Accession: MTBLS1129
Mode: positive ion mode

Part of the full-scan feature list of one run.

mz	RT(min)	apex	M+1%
474.912	2.87	5.1e4	80
625.665	2.87	4.7e4	101
536.582	2.87	4.2e4	76
520.805	2.88	2.2e5	54
402.937	2.88	4.6e4	-
521.303	2.89	1.0e5	7
562.628	2.89	3.8e4	91
520.332	2.91	9.8e4	-
525.286	2.91	5.8e4	21
532.623	2.93	6.0e4	81
564.319	2.93	4.9e4	57
599.845	2.95	6.4e4	61
400.238	2.95	4.2e4	62
448.210	2.95	8.8e4	74
564.358	2.97	8.4e4	22
569.310	2.97	4.5e4	21
459.232	2.99	1.1e5	52
459.482	2.99	1.1e5	2
611.973	2.99	4.8e4	107
436.753	3.00	5.7e4	61
214.916	3.02	1.2e6	-
84.958	3.02	1.1e6	-
186.921	3.02	2.2e5	-
344.875	3.02	2.2e5	-
232.927	3.02	1.1e5	-
279.093	3.02	6.6e4	-
298.041	3.02	6.4e4	-
241.977	3.02	3.7e4	-
608.385	3.04	5.4e4	-
258.215	3.06	1.5e5	30
515.421	3.06	7.7e4	31
481.236	3.08	7.2e4	79
470.762	3.12	2.4e5	56
713.687	3.14	4.1e4	107
182.189	3.17	7.7e4	12
622.348	3.26	1.3e5	60
427.886	3.26	5.0e4	63
633.340	3.26	4.7e4	60
641.322	3.26	4.2e4	62
536.284	3.35	5.3e4	57
214.917	3.52	1.1e6	-
84.958	3.52	1.0e6	-
186.921	3.52	2.1e5	-
344.875	3.52	2.1e5	-
232.927	3.52	1.1e5	-
279.093	3.52	6.0e4	14
298.041	3.52	5.0e4	-
218.212	3.54	1.1e5	10
430.331	3.62	9.5e4	24
233.077	3.62	1.3e5	11
646.578	3.63	4.9e4	41
736.400	3.64	4.6e4	47
214.917	4.01	1.1e6	-
84.958	4.01	1.0e6	-
344.875	4.01	2.1e5	-
232.927	4.01	1.0e5	-
279.092	4.01	6.0e4	-
298.042	4.01	5.3e4	-
246.244	4.27	1.8e5	-
435.167	4.28	1.9e5	17
187.127	4.28	1.3e5	8
261.110	4.32	6.1e4	-
412.285	4.38	4.1e4	27
261.110	4.40	1.7e5	10
214.917	4.51	1.2e6	-
84.958	4.51	1.1e6	-
344.875	4.51	2.1e5	-
232.927	4.51	1.1e5	-
279.093	4.51	6.4e4	-
158.155	4.66	1.2e5	9
225.198	4.72	5.3e4	14
97.992	4.85	5.6e4	-
274.276	4.89	5.0e5	14
414.299	4.91	1.4e5	24
230.249	4.92	5.9e4	14
290.267	4.95	1.0e5	14
616.177	4.97	4.8e5	30
142.976	4.99	4.1e4	-
214.917	5.01	1.1e6	-
84.958	5.01	9.7e5	-
344.875	5.01	2.0e5	-
232.927	5.01	1.0e5	-
279.093	5.01	6.3e4	3
298.042	5.01	4.9e4	-
200.238	5.06	5.4e4	14
288.291	5.08	4.3e4	17
242.285	5.11	2.2e5	13
491.228	5.11	4.8e4	21
215.158	5.11	4.2e4	-
280.263	5.31	5.8e4	-
387.320	5.32	5.8e4	20
459.245	5.45	8.6e5	19
475.220	5.45	1.9e5	19
238.109	5.45	4.3e4	22
459.465	5.45	4.0e4	6
413.337	5.47	7.3e4	20
302.305	5.49	4.3e4	17
214.917	5.51	1.0e6	-
84.958	5.51	9.3e5	-
186.921	5.51	2.0e5	-
